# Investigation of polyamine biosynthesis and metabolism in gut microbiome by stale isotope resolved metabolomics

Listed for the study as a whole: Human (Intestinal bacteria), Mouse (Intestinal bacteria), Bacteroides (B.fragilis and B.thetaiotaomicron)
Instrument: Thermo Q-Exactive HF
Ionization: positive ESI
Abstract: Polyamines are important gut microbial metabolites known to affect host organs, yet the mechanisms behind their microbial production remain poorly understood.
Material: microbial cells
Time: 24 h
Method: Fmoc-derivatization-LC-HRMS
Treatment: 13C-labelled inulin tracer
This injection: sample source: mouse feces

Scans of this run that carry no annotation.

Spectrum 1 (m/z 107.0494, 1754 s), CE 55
90.3160:999 63.4324:854 63.3731:895

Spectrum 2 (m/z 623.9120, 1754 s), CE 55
617.7356:949 600.0652:918 392.9999:999 377.0602:971 356.1584:864 248.7366:824

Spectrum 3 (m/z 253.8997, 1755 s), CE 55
119.7880:848 106.7694:999 93.9977:833 80.5962:869 69.7542:843 63.4505:880 52.6962:761

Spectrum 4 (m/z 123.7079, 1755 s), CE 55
106.5423:764 87.4533:708 86.9118:761 78.5415:769 73.7595:999

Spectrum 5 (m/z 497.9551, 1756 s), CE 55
179.1048:893 124.9596:858 85.9257:927 80.0835:999 58.0415:882

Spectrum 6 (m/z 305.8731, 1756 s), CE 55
159.0266:819 158.0016:999 140.0206:814 69.0753:707 67.0611:673

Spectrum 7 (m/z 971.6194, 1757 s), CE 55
914.9454:999 536.7804:978 404.4554:934 131.3065:773 94.7806:811

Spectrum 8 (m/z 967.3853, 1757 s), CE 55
400.7066:992 365.1170:990 268.1895:884 241.2483:997 135.8207:806 68.0094:999

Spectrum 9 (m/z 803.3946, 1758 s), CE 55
717.6661:929 488.1373:999 270.8292:796 246.2212:891

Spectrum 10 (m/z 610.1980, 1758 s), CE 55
161.0022:893 119.0365:930 96.9710:999 70.8956:899

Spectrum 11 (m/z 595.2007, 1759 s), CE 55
566.0831:836 542.4349:897 502.1190:999 108.1224:682 101.9092:812 72.0153:880

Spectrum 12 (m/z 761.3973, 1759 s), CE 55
507.8202:964 71.3733:950 56.0489:972 55.5348:999

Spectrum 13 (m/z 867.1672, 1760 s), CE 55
175.5731:976 98.9265:999 79.7470:847

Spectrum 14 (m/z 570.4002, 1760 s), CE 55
184.4276:863 159.7340:999 155.5353:763 146.7588:807 100.9118:783 96.4571:876 69.3597:782 64.2286:832

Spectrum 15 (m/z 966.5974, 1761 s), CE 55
749.1574:938 453.8186:999 375.0839:927 338.6675:771 209.1151:831 148.0861:817 111.1501:763 71.0194:785

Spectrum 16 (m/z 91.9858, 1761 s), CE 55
77.9598:889 61.9412:999 56.6232:850

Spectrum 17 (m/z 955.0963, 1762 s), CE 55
897.7291:856 444.5766:953 366.8304:999 338.5192:766 139.4998:837 128.0085:756 123.2977:872 68.5086:675

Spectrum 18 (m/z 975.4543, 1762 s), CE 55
419.4106:999 407.7578:972 404.4012:832 351.1190:850 290.8650:868

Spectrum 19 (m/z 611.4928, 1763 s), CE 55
556.3836:999 449.6894:971 159.0431:943 136.1528:896 65.0819:792

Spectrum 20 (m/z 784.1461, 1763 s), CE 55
624.0469:999 613.5728:947 420.4630:988 311.9345:895 216.0871:950 62.9448:909

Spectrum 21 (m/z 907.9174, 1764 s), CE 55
265.2138:999 243.7702:924 218.7457:866 203.2037:919 196.8361:957 137.9721:774 126.9783:882 76.0379:901

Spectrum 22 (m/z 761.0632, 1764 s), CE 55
491.1194:905 309.9196:999 169.8111:739 65.9232:851

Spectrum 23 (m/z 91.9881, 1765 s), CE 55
65.8245:857 53.9261:905 52.9964:999 50.5051:837

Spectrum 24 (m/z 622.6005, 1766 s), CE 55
198.6051:952 163.4191:973 162.6200:856 125.8524:870 120.4145:999 65.1765:786

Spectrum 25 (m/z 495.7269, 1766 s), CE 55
462.3115:861 334.2317:999 286.3557:888 181.1635:906 96.0937:807

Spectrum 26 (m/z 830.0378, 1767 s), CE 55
824.0681:764 756.4299:999 694.9991:794 563.9061:749 481.2358:763 459.1107:942 403.2574:915 221.2741:747 98.0447:635 82.9239:691 62.9318:619

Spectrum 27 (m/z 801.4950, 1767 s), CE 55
519.2642:999 385.3764:974 273.8129:893 149.1833:848

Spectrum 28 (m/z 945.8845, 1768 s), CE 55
246.0258:999 185.6402:747 159.3160:711 155.2531:830 129.8143:820

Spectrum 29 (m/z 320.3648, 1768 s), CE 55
139.3565:999 106.1835:966 85.2927:972 74.8602:855 53.9472:756 50.3079:806 50.1245:737

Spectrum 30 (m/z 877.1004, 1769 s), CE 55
873.6322:979 448.0950:906 397.3966:895 238.8533:884 209.8041:887 207.2302:999 182.8546:844 172.1746:934

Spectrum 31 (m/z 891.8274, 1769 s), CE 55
625.6486:999 602.8459:853 556.8952:933 476.7009:891 428.3578:989 331.9518:980 103.8803:888 103.8593:824 92.1183:843 64.0317:767

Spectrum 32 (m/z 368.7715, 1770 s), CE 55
263.4188:946 213.6037:946 198.3674:817 162.6140:889 131.3682:999 97.5475:776 93.5129:889 71.0754:856

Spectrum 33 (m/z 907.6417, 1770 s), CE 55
891.0002:981 878.1317:931 808.9954:895 524.9579:999 269.3138:879

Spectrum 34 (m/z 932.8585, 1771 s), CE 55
506.2737:899 413.2948:999 305.2242:966 291.0261:842 254.2339:961 226.9797:865 76.9129:799 76.0771:873

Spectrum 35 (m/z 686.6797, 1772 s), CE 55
342.9144:999 168.3430:888 162.7495:947 95.0075:826 66.9631:724 56.7395:913 56.6723:688

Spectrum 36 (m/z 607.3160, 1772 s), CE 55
512.3757:869 471.3241:884 428.2216:957 411.8596:923 365.7403:999 190.0248:771 158.0721:945

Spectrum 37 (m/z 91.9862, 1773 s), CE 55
87.6557:939 62.6953:916 59.8049:999

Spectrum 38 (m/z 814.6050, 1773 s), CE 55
737.6564:876 639.0494:824 536.8331:999 312.1650:959 310.2845:813 91.0480:811

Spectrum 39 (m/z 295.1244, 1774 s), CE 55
141.7289:872 92.0196:994 89.7871:801 82.2271:862 70.4691:838 68.0482:971 52.8198:999 51.5880:693 51.3072:745

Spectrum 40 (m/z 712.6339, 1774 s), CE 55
486.1899:999 340.5957:974 222.6570:900 112.4984:810 98.2771:831 80.7755:763 79.0697:794 59.4661:699 55.3374:693

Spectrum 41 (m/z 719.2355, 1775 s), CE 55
612.9679:999 422.3251:926 228.1128:922 170.1526:891

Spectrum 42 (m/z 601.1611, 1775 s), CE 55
595.4921:984 434.9144:917 292.9683:940 270.0360:908 228.8864:958 163.1346:999 75.9815:816

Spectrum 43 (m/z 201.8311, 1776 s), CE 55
196.0750:999 113.0389:812 86.0430:905 71.0524:757

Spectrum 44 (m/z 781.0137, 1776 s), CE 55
674.7839:982 640.0038:845 554.3020:842 464.0026:999 434.4708:950 209.8118:915 182.7904:895 175.2265:836 83.0818:878 75.9048:824

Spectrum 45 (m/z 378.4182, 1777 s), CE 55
274.8648:986 144.8667:970 138.1652:999 78.8754:841

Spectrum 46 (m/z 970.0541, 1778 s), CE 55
798.0881:952 324.1087:999 217.4011:896 110.3759:887 98.1819:775 90.1408:812 82.6647:792 79.8111:725 67.5401:694

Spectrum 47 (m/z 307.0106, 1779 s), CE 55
181.1591:879 172.2539:999 154.6288:843 146.7656:776 141.7185:833 52.0616:734

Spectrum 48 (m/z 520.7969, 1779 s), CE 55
433.1462:797 344.8164:885 297.2427:869 171.0526:787 129.1288:999

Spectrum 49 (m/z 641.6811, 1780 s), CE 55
276.1231:999 190.4911:894 168.1907:857 87.6919:946 67.0432:688 51.8070:754

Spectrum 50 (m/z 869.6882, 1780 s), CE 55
676.9286:981 548.0129:978 387.7354:999 298.3042:910 231.1189:997 230.8964:841 131.0383:917

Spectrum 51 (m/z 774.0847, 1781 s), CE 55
456.6775:985 329.1721:999 151.6450:890 112.3205:922 98.1367:851 74.3262:851 70.3152:818 68.1587:961 58.2249:899

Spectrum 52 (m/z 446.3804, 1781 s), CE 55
277.3056:770 253.9939:806 233.0477:820 142.8441:761 126.0464:999

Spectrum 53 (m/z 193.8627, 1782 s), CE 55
181.2992:947 100.7171:948 93.4393:982 87.6017:999 58.4074:862 56.2625:735 51.4760:867

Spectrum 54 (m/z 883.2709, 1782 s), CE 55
508.1016:899 464.2809:953 373.0998:844 308.1071:999 76.9313:879 73.0881:775

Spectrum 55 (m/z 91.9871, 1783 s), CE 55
87.9492:902 79.0233:976 78.1080:908 77.0821:787 74.0729:888 68.8851:927 66.9549:999 65.0681:944 61.0780:866 60.8976:753 57.9367:787 57.8892:986 56.9804:982 50.0731:739

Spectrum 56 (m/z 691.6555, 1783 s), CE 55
667.1982:999 642.4692:814 350.2091:691 262.3185:640 228.1132:824 183.2125:626 128.9385:657 115.0725:607

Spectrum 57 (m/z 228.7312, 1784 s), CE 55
215.1196:999 179.2825:873 98.7001:919 94.1030:974 66.2808:903 65.5479:878 60.1624:772 53.1946:833 52.3322:809

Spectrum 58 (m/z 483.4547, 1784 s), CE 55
357.2772:692 315.8485:879 148.3656:652 124.6540:999 93.0632:706 87.7229:638 72.7650:728 64.8653:714 61.1164:748

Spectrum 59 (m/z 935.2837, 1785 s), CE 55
679.2682:999 408.6936:839 203.1871:934 102.1047:882

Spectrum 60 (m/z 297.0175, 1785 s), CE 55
226.6756:987 155.0365:905 128.3404:999 113.5700:940 98.6924:935 60.8649:912 59.6496:748 58.8702:867

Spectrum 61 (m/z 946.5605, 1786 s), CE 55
658.6941:995 508.8631:988 200.2521:999 175.9978:969

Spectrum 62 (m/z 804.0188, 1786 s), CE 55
676.1304:999 579.3442:912 350.0795:851 321.3117:891 285.7582:982 284.7133:878 234.1013:830 215.2675:932 202.8792:885 70.0154:790

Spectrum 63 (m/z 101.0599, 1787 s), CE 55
96.3535:999 64.8109:913 60.1165:975

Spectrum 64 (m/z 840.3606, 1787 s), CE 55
543.6719:949 453.5208:999 404.1624:792 400.7304:891 147.9417:827

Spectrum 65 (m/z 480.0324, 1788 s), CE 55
409.1917:999 280.3262:683 82.1148:599 77.9715:738 77.9668:739

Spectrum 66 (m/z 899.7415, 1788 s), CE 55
541.9498:988 417.6316:882 385.5714:999 91.9893:941 80.8216:833

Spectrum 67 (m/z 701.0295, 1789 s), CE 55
432.0994:999 360.0223:977 75.9671:808 58.9219:829

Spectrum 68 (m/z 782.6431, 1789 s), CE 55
756.9772:959 300.0362:999 248.7409:888 246.0025:853 244.0312:889 216.1930:818 130.8285:989

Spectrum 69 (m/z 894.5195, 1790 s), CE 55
357.6427:901 237.1460:870 231.0937:887 230.1819:952 103.6094:898 79.7055:999 77.6503:832 62.2723:902

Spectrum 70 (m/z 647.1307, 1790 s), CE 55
409.6964:999 342.8484:757 297.9227:873 265.1007:930 121.1465:754 97.0702:785 75.0409:753

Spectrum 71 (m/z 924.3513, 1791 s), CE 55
585.2581:916 453.6681:839 449.7968:999 328.7747:927 276.2885:832 175.8468:822 87.0352:900

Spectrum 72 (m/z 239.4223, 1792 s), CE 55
164.9981:999 126.8058:969 83.1605:956 76.4942:858 61.7658:977

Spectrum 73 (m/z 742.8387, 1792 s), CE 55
333.2425:999 249.4230:946 128.3418:868 88.1577:801 69.4368:851 56.8484:703

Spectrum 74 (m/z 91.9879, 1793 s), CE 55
51.3165:999
